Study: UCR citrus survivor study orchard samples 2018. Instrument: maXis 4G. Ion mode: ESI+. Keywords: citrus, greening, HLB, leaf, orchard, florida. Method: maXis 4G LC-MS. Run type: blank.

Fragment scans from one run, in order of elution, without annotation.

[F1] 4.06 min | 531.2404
259.098; 100 | 229.084; 43 | 287.116; 35 | 283.087; 33 | 383.120; 33
153.021; 31 | 107.083; 31 | 177.041; 27 | 243.101; 27 | 379.135; 27
260.112; 25 | 412.130; 22 | 163.151; 22 | 403.085; 22 | 346.240; 21
245.116; 20 | 259.006; 20 | 244.064; 20

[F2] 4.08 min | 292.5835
251.068; 100 | 269.079; 24 | 252.073; 12 | 270.078; 4 | 253.082; 4
290.095; 3

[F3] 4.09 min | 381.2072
313.142; 100 | 371.105; 99 | 266.068; 60 | 257.075; 41 | 314.151; 39
229.085; 35 | 362.104; 28 | 259.100; 20 | 215.033; 20 | 123.054; 19
213.050; 19 | 187.076; 18 | 183.082; 17 | 203.032; 16 | 175.040; 16
230.040; 16 | 271.094; 16 | 304.051; 15

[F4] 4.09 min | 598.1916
345.236; 100 | 379.126; 48 | 243.174; 46 | 337.107; 35 | 273.079; 35
369.100; 33 | 282.088; 30 | 483.156; 29 | 484.656; 26 | 378.118; 25
370.119; 22 | 484.150; 20 | 349.064; 19 | 371.114; 19 | 387.109; 19
125.060; 17 | 243.098; 17 | 229.082; 16

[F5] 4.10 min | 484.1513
259.097; 100 | 229.087; 33 | 229.050; 18 | 252.071; 16 | 369.108; 14
260.099; 13 | 189.058; 11 | 253.080; 11 | 205.049; 10 | 251.073; 9
379.122; 8 | 243.101; 7 | 370.084; 6 | 372.112; 6 | 213.055; 6
187.040; 6 | 388.129; 6 | 378.106; 6

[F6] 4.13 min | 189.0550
189.053; 100 | 132.056; 26 | 185.038; 23 | 177.053; 20 | 103.052; 20
142.074; 17 | 164.979; 17 | 163.057; 16 | 182.994; 16 | 131.052; 15
187.007; 15 | 149.969; 14 | 170.116; 12 | 131.974; 8

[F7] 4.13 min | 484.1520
259.097; 100 | 229.085; 31 | 243.100; 26 | 189.056; 15 | 252.076; 7
260.099; 7 | 370.089; 7 | 244.071; 7 | 379.099; 6 | 303.053; 5
213.052; 5 | 173.061; 5 | 205.047; 5 | 274.086; 5 | 185.060; 4
253.070; 4 | 370.112; 4 | 229.050; 4

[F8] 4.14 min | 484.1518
259.099; 100 | 229.087; 17 | 205.049; 14 | 189.056; 12 | 229.049; 12
260.103; 12 | 378.109; 11 | 273.077; 10 | 243.104; 9 | 274.080; 8
251.067; 7 | 370.088; 7 | 379.121; 7 | 370.109; 6 | 369.109; 6
252.065; 6 | 227.069; 6 | 371.097; 5

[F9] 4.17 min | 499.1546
259.096; 100 | 229.090; 22 | 268.103; 17 | 243.100; 15 | 267.104; 13
371.110; 12 | 264.077; 12 | 286.112; 12 | 380.114; 12 | 268.231; 11
217.049; 10 | 213.056; 10 | 275.088; 10 | 211.074; 10 | 229.053; 10
251.067; 9 | 227.071; 8 | 387.132; 8

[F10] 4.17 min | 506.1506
281.079; 100 | 251.069; 48 | 259.098; 28 | 265.083; 27 | 229.088; 12
299.090; 12 | 269.080; 7 | 260.100; 6 | 267.103; 6 | 282.082; 6
266.089; 4 | 213.051; 4 | 229.050; 4 | 252.071; 4 | 245.117; 3
371.101; 3 | 384.102; 3

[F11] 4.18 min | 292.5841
251.068; 100 | 269.078; 26 | 252.071; 16 | 290.081; 5 | 281.076; 3
229.084; 3

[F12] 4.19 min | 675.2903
349.143; 100 | 350.148; 49 | 346.246; 13 | 345.239; 12 | 227.022; 10
435.053; 10 | 195.056; 9 | 259.092; 9 | 230.080; 9 | 388.068; 9
328.166; 8 | 349.090; 8 | 415.114; 7 | 393.109; 7 | 351.098; 7
388.982; 7 | 461.101; 7 | 244.188; 7

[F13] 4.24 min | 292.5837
251.069; 100 | 269.078; 15 | 252.072; 12 | 290.086; 5 | 270.085; 3

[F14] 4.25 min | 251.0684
251.068; 100 | 195.068; 3 | 123.041; 3 | 209.072; 3 | 131.080; 2
208.102; 2 | 99.043; 2 | 137.055; 2 | 212.095; 2 | 200.087; 2
145.049; 2 | 207.095; 2 | 235.052; 2 | 205.042; 2 | 225.096; 1
228.106; 1 | 82.945; 1 | 166.083; 1

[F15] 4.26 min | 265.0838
265.081; 100 | 155.086; 8 | 229.089; 7 | 250.824; 7 | 159.028; 7
157.060; 7 | 247.124; 6 | 244.054; 6 | 141.023; 6 | 257.061; 5
195.053; 5 | 177.077; 5 | 260.094; 5 | 201.051; 5 | 247.217; 5
223.038; 4 | 190.057; 4 | 197.061; 4

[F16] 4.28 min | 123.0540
123.054; 100 | 80.980; 10 | 109.943; 9 | 115.937; 7 | 80.050; 6

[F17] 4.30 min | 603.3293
345.240; 100 | 349.141; 57 | 243.173; 38 | 346.247; 34 | 125.056; 25
81.031; 24 | 281.080; 23 | 350.139; 12 | 386.111; 10 | 491.145; 8
203.182; 8 | 303.050; 8 | 347.246; 7 | 244.177; 7 | 272.070; 7
126.059; 5 | 377.118; 4 | 395.122; 4

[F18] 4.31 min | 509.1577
281.080; 100 | 251.070; 60 | 299.089; 24 | 282.082; 23 | 265.085; 21
269.079; 11 | 252.073; 6 | 267.096; 6 | 300.092; 4 | 266.082; 3

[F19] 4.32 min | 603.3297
345.241; 100 | 243.172; 54 | 349.140; 46 | 125.057; 29 | 346.245; 20
81.031; 19 | 281.075; 11 | 350.141; 10 | 361.062; 8 | 491.143; 7
183.103; 7 | 107.086; 7 | 395.114; 6 | 285.045; 5 | 386.107; 5
264.070; 4 | 387.102; 4 | 163.147; 4

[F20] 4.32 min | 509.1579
281.079; 100 | 251.069; 57 | 265.085; 26 | 299.090; 21 | 282.084; 17
269.081; 11 | 252.074; 8 | 266.088; 6 | 267.100; 6 | 300.093; 3

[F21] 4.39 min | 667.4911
345.239; 100 | 349.140; 40 | 243.172; 28 | 346.243; 28 | 81.031; 15
125.056; 15 | 244.175; 7 | 163.154; 6 | 303.049; 4 | 183.097; 4
401.119; 4 | 203.174; 4 | 259.097; 4 | 345.193; 3

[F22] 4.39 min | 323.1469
281.079; 100 | 282.084; 29 | 323.144; 28 | 299.089; 19 | 271.095; 17
259.099; 13 | 255.068; 11 | 239.072; 10 | 285.106; 10 | 128.061; 10
300.094; 9 | 303.054; 9 | 155.089; 8 | 290.085; 8 | 183.081; 6
241.087; 6 | 285.049; 5 | 253.085; 5

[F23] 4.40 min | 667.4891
345.239; 100 | 243.170; 33 | 349.143; 32 | 244.177; 15 | 346.243; 11
81.030; 9 | 125.059; 8 | 401.116; 6 | 350.151; 6 | 147.115; 5
183.096; 4 | 426.138; 4 | 346.070; 4 | 140.064; 4 | 421.158; 4
422.086; 4 | 163.148; 4 | 281.815; 4

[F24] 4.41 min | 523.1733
265.084; 100 | 281.080; 66 | 267.101; 28 | 299.089; 20 | 266.088; 16
405.134; 7 | 282.083; 6 | 411.135; 6 | 521.140; 6 | 371.101; 5
267.044; 5 | 229.090; 4 | 309.072; 4 | 285.110; 4 | 406.135; 3
358.143; 3 | 280.128; 3 | 268.104; 3

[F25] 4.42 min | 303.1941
290.080; 100 | 281.075; 78 | 259.095; 30 | 243.106; 16 | 265.094; 16
258.074; 15 | 163.079; 15 | 229.086; 15 | 299.088; 14 | 245.118; 13
201.090; 12 | 243.173; 12 | 251.023; 11 | 245.181; 10 | 101.059; 10
263.064; 10 | 282.058; 10 | 263.102; 9

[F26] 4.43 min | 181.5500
177.048; 100 | 170.040; 42 | 123.081; 42 | 178.055; 32 | 141.965; 32
168.042; 30 | 138.048; 23 | 113.966; 18 | 169.049; 17 | 154.079; 16
179.045; 16 | 91.949; 16 | 141.945; 13 | 169.996; 13 | 107.058; 13
113.060; 13 | 159.034; 13 | 177.956; 12

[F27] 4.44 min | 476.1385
251.069; 100 | 229.087; 29 | 269.079; 20 | 245.118; 10 | 252.074; 10
371.105; 8 | 230.093; 4 | 266.074; 4 | 380.108; 3

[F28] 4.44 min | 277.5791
275.072; 100 | 266.073; 61 | 274.052; 37 | 265.052; 34 | 257.063; 31
243.103; 30 | 259.107; 28 | 152.065; 23 | 230.002; 22 | 157.064; 19
226.024; 18 | 149.976; 17 | 254.102; 17 | 177.050; 16 | 229.005; 15
256.052; 15 | 259.135; 14 | 129.027; 14

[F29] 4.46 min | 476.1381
251.069; 100 | 229.087; 25 | 269.079; 22 | 371.104; 12 | 266.071; 8
252.074; 6 | 245.119; 6 | 230.090; 4 | 380.110; 3

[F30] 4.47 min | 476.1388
251.069; 100 | 229.087; 36 | 269.079; 22 | 245.117; 15 | 371.105; 14
252.075; 8 | 230.088; 6 | 257.069; 4 | 380.115; 3

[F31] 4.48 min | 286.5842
275.076; 100 | 229.084; 68 | 266.068; 26 | 257.068; 25 | 248.058; 21
285.044; 13 | 273.056; 12 | 199.077; 10 | 257.042; 10 | 267.025; 10
185.058; 10 | 230.093; 9 | 214.059; 9 | 153.072; 8 | 266.204; 7
283.087; 7 | 276.100; 7 | 204.180; 7

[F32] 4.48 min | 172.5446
170.041; 100 | 161.037; 89 | 150.015; 53 | 147.047; 29 | 169.057; 26
132.004; 22 | 152.955; 14 | 152.018; 14 | 152.033; 12 | 170.075; 9
146.034; 7

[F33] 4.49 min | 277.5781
266.073; 100 | 275.077; 93 | 229.086; 67 | 257.064; 54 | 213.055; 28
183.077; 26 | 266.032; 25 | 265.079; 24 | 244.057; 21 | 230.086; 20
274.080; 20 | 258.064; 19 | 259.113; 19 | 273.082; 19 | 237.048; 18
135.000; 17 | 179.063; 16 | 193.091; 15

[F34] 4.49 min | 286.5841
275.077; 100 | 229.087; 98 | 266.069; 62 | 257.067; 28 | 213.052; 19
230.092; 18 | 258.055; 12 | 256.078; 12 | 274.081; 11 | 271.131; 11
284.089; 10 | 248.061; 9 | 140.989; 8 | 143.028; 8 | 275.132; 8
283.086; 8 | 186.060; 7 | 168.060; 7

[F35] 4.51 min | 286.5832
275.076; 100 | 229.087; 67 | 266.070; 32 | 257.064; 16 | 285.039; 14
266.239; 10 | 175.037; 10 | 265.078; 9 | 248.063; 9 | 143.025; 8
245.016; 8 | 214.067; 8 | 266.720; 8 | 183.012; 8 | 257.999; 8
230.089; 7 | 256.050; 7 | 265.055; 7

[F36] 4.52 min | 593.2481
349.143; 100 | 371.105; 42 | 476.141; 26 | 266.068; 25 | 275.075; 21
257.065; 19 | 350.147; 18 | 265.083; 14 | 346.240; 11 | 477.140; 11
369.102; 10 | 248.058; 10 | 229.086; 10 | 267.035; 8 | 285.040; 7
264.069; 7 | 409.119; 7 | 243.172; 7

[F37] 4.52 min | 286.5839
275.077; 100 | 229.086; 59 | 266.068; 54 | 257.066; 34 | 248.065; 16
285.047; 12 | 175.038; 12 | 274.079; 10 | 228.075; 9 | 211.077; 9
230.090; 7 | 284.077; 7 | 239.046; 7 | 158.070; 6 | 262.125; 6
214.058; 6 | 259.059; 6 | 186.050; 6

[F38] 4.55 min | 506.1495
281.079; 100 | 251.068; 42 | 265.085; 27 | 259.096; 23 | 299.089; 19
282.082; 11 | 229.084; 7 | 260.098; 7 | 266.089; 6 | 269.080; 6
252.073; 5 | 267.098; 4 | 229.048; 3 | 300.086; 3

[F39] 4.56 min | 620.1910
401.113; 100 | 506.148; 97 | 163.153; 85 | 290.085; 84 | 506.654; 78
296.087; 74 | 281.072; 58 | 386.102; 53 | 229.083; 50 | 243.175; 46
508.165; 44 | 402.113; 43 | 247.931; 42 | 476.150; 42 | 203.180; 41
259.094; 40 | 375.959; 40 | 226.062; 39

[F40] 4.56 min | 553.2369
327.161; 100 | 349.083; 18 | 323.148; 18 | 280.082; 16 | 345.063; 15
297.113; 14 | 477.125; 13 | 139.078; 13 | 312.128; 13 | 322.149; 12
266.070; 12 | 523.139; 12 | 551.143; 12 | 331.047; 11 | 216.958; 10
239.071; 10 | 298.102; 10 | 229.086; 10

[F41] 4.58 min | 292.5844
251.069; 100 | 269.079; 22 | 252.072; 12 | 270.083; 3

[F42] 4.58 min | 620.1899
361.234; 100 | 281.079; 64 | 410.112; 56 | 506.653; 51 | 506.155; 36
259.098; 35 | 401.112; 34 | 391.389; 28 | 257.067; 26 | 386.120; 25
264.024; 22 | 389.100; 21 | 393.298; 21 | 244.290; 21 | 269.070; 21
287.098; 21 | 372.116; 21 | 377.065; 21

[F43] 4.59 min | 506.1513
281.079; 100 | 251.069; 67 | 259.097; 25 | 265.084; 16 | 299.088; 15
269.078; 10 | 229.086; 10 | 282.081; 6 | 252.074; 4 | 371.102; 4
260.099; 3

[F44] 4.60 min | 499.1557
259.096; 100 | 243.102; 29 | 264.077; 24 | 252.080; 23 | 268.102; 23
227.067; 23 | 394.102; 22 | 229.048; 18 | 251.065; 18 | 201.042; 18
387.121; 16 | 497.235; 16 | 371.103; 15 | 124.990; 15 | 267.092; 15
229.091; 14 | 211.079; 14 | 269.084; 14

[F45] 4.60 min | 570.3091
345.241; 100 | 243.174; 50 | 81.032; 24 | 125.058; 22 | 346.244; 18
327.162; 10 | 183.100; 9 | 251.069; 9 | 261.184; 9 | 203.180; 7
229.086; 7 | 361.050; 7 | 349.063; 7 | 163.149; 6 | 244.168; 5
379.221; 5 | 147.117; 4 | 331.059; 4

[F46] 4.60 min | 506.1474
281.079; 100 | 251.068; 53 | 259.094; 35 | 265.084; 29 | 299.087; 15
282.085; 12 | 252.075; 7 | 269.079; 7 | 260.102; 7 | 229.047; 6
229.092; 6 | 245.117; 5 | 300.092; 5 | 280.132; 4

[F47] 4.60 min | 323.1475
281.080; 100 | 299.089; 22 | 323.147; 20 | 290.082; 17 | 239.070; 15
282.080; 13 | 241.052; 13 | 271.100; 11 | 272.070; 9 | 297.119; 8
229.098; 6 | 259.095; 5 | 279.116; 4 | 253.100; 4 | 167.141; 4
276.917; 4 | 209.210; 4 | 211.078; 4

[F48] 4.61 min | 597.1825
369.111; 100 | 371.100; 86 | 350.138; 67 | 229.083; 59 | 378.123; 50
379.117; 47 | 337.101; 46 | 349.137; 38 | 275.070; 36 | 273.079; 34
387.072; 34 | 256.077; 32 | 266.078; 31 | 484.157; 30 | 368.139; 28
214.058; 28 | 255.071; 28 | 370.102; 27

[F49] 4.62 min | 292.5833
251.069; 100 | 269.077; 23 | 252.072; 13

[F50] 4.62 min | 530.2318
303.194; 100 | 229.087; 47 | 243.171; 27 | 265.053; 17 | 377.832; 16
282.076; 16 | 311.058; 16 | 125.058; 15 | 232.102; 15 | 285.049; 15
226.065; 14 | 275.094; 13 | 259.099; 13 | 243.105; 13 | 81.074; 12
161.126; 12 | 401.126; 12 | 433.172; 12

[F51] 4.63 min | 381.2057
313.145; 100 | 371.105; 65 | 257.076; 43 | 266.065; 38 | 303.051; 33
314.145; 30 | 213.052; 28 | 183.082; 22 | 379.120; 22 | 229.086; 21
321.064; 18 | 258.081; 18 | 362.103; 17 | 175.039; 14 | 372.707; 14
243.102; 13 | 275.078; 13 | 155.084; 12

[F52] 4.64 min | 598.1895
345.236; 100 | 379.120; 54 | 243.172; 52 | 229.085; 45 | 264.069; 40
378.112; 28 | 369.104; 27 | 371.108; 22 | 265.084; 22 | 257.062; 18
339.040; 17 | 285.045; 15 | 338.103; 15 | 80.949; 15 | 273.070; 14
362.092; 14 | 370.105; 14 | 281.078; 13

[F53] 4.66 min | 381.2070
313.144; 100 | 371.106; 80 | 257.071; 44 | 275.072; 42 | 314.149; 32
303.056; 24 | 267.029; 24 | 379.075; 23 | 215.036; 23 | 248.055; 21
175.036; 20 | 185.056; 18 | 285.051; 18 | 229.095; 17 | 143.088; 16
284.083; 16 | 211.076; 15 | 183.078; 13

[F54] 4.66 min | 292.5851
251.068; 100 | 269.077; 17 | 252.072; 12

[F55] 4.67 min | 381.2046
371.103; 100 | 313.145; 92 | 229.086; 23 | 257.067; 23 | 275.075; 22
314.148; 18 | 266.071; 16 | 381.200; 12 | 285.043; 10 | 245.085; 9
152.066; 9 | 267.040; 9 | 379.060; 9 | 258.052; 8 | 175.037; 8
154.090; 7 | 201.092; 7 | 213.050; 7

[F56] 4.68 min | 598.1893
345.241; 100 | 369.113; 89 | 379.117; 53 | 243.175; 49 | 273.084; 43
264.075; 31 | 378.113; 30 | 405.121; 29 | 285.041; 28 | 229.083; 27
213.062; 25 | 275.076; 24 | 141.023; 24 | 484.157; 24 | 255.065; 21
259.064; 21 | 214.055; 20 | 281.089; 20

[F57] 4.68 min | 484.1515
259.097; 100 | 229.086; 26 | 252.070; 11 | 369.105; 11 | 244.072; 10
260.097; 9 | 189.053; 8 | 217.049; 7 | 227.073; 7 | 229.053; 7
243.101; 7 | 253.073; 6 | 266.065; 6 | 370.121; 6 | 285.046; 6
213.058; 5 | 205.052; 5 | 245.118; 5

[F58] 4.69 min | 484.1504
259.097; 100 | 229.086; 38 | 252.073; 21 | 189.056; 17 | 253.077; 12
243.101; 10 | 273.082; 10 | 251.071; 10 | 370.118; 8 | 379.128; 8
260.101; 7 | 244.105; 7 | 379.083; 7 | 217.046; 7 | 217.086; 6
378.116; 6 | 213.057; 6 | 229.052; 6

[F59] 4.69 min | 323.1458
281.079; 100 | 323.146; 25 | 282.088; 17 | 299.092; 13 | 297.111; 11
241.048; 8 | 271.101; 6 | 290.078; 6 | 168.053; 5 | 213.053; 5
321.162; 5 | 80.946; 5 | 229.045; 5 | 231.070; 5 | 253.080; 4
203.032; 4 | 215.067; 4 | 239.072; 4

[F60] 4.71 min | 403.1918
371.103; 100 | 335.127; 48 | 403.190; 39 | 80.951; 34 | 380.110; 27
319.139; 21 | 354.042; 19 | 185.058; 18 | 333.059; 18 | 128.957; 18
213.059; 17 | 194.866; 16 | 361.056; 16 | 394.101; 16 | 267.071; 16
338.970; 16 | 251.065; 16 | 394.125; 16

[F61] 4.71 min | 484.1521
259.098; 100 | 229.085; 41 | 229.049; 18 | 189.055; 13 | 213.055; 12
251.067; 11 | 378.114; 10 | 379.121; 10 | 264.073; 10 | 205.050; 9
260.102; 9 | 252.068; 9 | 253.077; 8 | 369.103; 8 | 370.111; 7
217.050; 7 | 243.097; 7 | 230.051; 6

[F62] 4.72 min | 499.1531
259.096; 100 | 229.084; 25 | 203.070; 22 | 189.053; 19 | 268.104; 19
229.050; 18 | 267.097; 18 | 252.071; 17 | 244.081; 16 | 243.103; 14
251.061; 12 | 223.097; 12 | 213.056; 11 | 297.087; 11 | 217.051; 11
175.038; 10 | 285.124; 10 | 313.058; 10

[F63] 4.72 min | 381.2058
371.104; 100 | 313.145; 79 | 266.069; 37 | 257.081; 32 | 314.147; 30
229.087; 18 | 381.209; 15 | 271.094; 13 | 215.035; 10 | 275.078; 10
303.048; 10 | 361.064; 10 | 248.058; 8 | 243.061; 7 | 281.117; 7
363.103; 7 | 203.037; 7 | 211.069; 7

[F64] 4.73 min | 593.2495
349.142; 100 | 371.102; 45 | 369.105; 28 | 350.144; 27 | 346.243; 27
229.083; 21 | 257.066; 17 | 380.123; 16 | 285.040; 15 | 477.142; 15
265.082; 15 | 275.073; 15 | 266.077; 11 | 187.032; 10 | 476.138; 10
345.241; 10 | 362.102; 8 | 248.050; 8

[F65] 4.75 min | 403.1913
371.107; 100 | 403.186; 70 | 125.057; 50 | 393.118; 36 | 257.063; 35
335.126; 35 | 336.994; 32 | 320.974; 31 | 334.116; 29 | 147.038; 26
211.075; 25 | 346.228; 25 | 167.024; 24 | 385.093; 24 | 81.069; 22
266.068; 22 | 380.069; 22 | 173.057; 21

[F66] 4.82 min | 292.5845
251.069; 100 | 269.079; 10 | 252.069; 10

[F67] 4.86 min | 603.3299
345.241; 100 | 349.145; 50 | 243.170; 38 | 81.031; 32 | 125.058; 24
346.244; 14 | 491.146; 12 | 350.147; 9 | 386.106; 8 | 281.082; 8
257.065; 6 | 395.117; 6 | 369.107; 6 | 378.125; 6 | 272.071; 5
163.148; 5 | 282.079; 5 | 387.121; 5

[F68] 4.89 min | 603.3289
345.242; 100 | 349.141; 45 | 125.059; 27 | 243.173; 27 | 281.074; 19
81.031; 14 | 386.111; 10 | 350.142; 10 | 244.173; 9 | 491.142; 9
229.085; 9 | 183.097; 8 | 121.099; 7 | 346.247; 6 | 266.066; 5
255.065; 5 | 272.070; 5 | 126.061; 4

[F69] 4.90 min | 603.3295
345.240; 100 | 349.143; 45 | 81.031; 37 | 346.245; 33 | 243.172; 32
281.076; 20 | 386.114; 14 | 125.057; 13 | 350.143; 11 | 491.144; 8
229.088; 6 | 183.104; 5 | 261.179; 4 | 376.111; 4 | 266.067; 4
393.132; 4 | 361.231; 4 | 361.054; 3

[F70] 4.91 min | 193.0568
170.040; 100 | 152.031; 95 | 143.025; 69 | 161.037; 65 | 178.036; 21
187.061; 20 | 173.039; 19 | 179.045; 18 | 126.092; 17 | 115.006; 16
129.069; 16 | 146.958; 15 | 165.073; 15 | 82.948; 14 | 155.088; 14
129.027; 13 | 156.017; 13 | 169.052; 13

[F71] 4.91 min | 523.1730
265.083; 100 | 281.080; 35 | 267.098; 24 | 266.088; 13 | 371.118; 6
282.079; 6 | 299.099; 6 | 387.112; 5 | 420.139; 5 | 405.120; 5
411.135; 5 | 299.079; 4 | 229.085; 4 | 135.121; 3 | 295.098; 3

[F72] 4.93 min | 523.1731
265.084; 100 | 281.077; 79 | 267.097; 28 | 299.090; 13 | 266.083; 12
521.130; 8 | 163.149; 8 | 371.103; 6 | 257.062; 6 | 369.110; 6
285.113; 5 | 405.119; 5 | 81.069; 5 | 363.102; 4 | 245.124; 4
297.076; 4 | 389.116; 4 | 203.186; 3

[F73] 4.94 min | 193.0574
170.041; 100 | 161.032; 79 | 128.065; 75 | 143.025; 66 | 152.029; 61
150.026; 60 | 179.045; 60 | 134.021; 53 | 142.043; 32 | 168.059; 31
165.053; 30 | 98.992; 28 | 135.026; 28 | 170.078; 27 | 184.086; 27
93.986; 25 | 156.067; 25 | 160.987; 25

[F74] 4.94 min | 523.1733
265.083; 100 | 281.078; 66 | 267.099; 25 | 266.087; 23 | 282.082; 16
299.090; 13 | 521.135; 10 | 371.102; 9 | 159.031; 5 | 387.103; 5
367.161; 4 | 315.102; 4 | 394.114; 4 | 285.103; 4 | 268.105; 4
283.091; 4 | 259.099; 4 | 304.008; 4
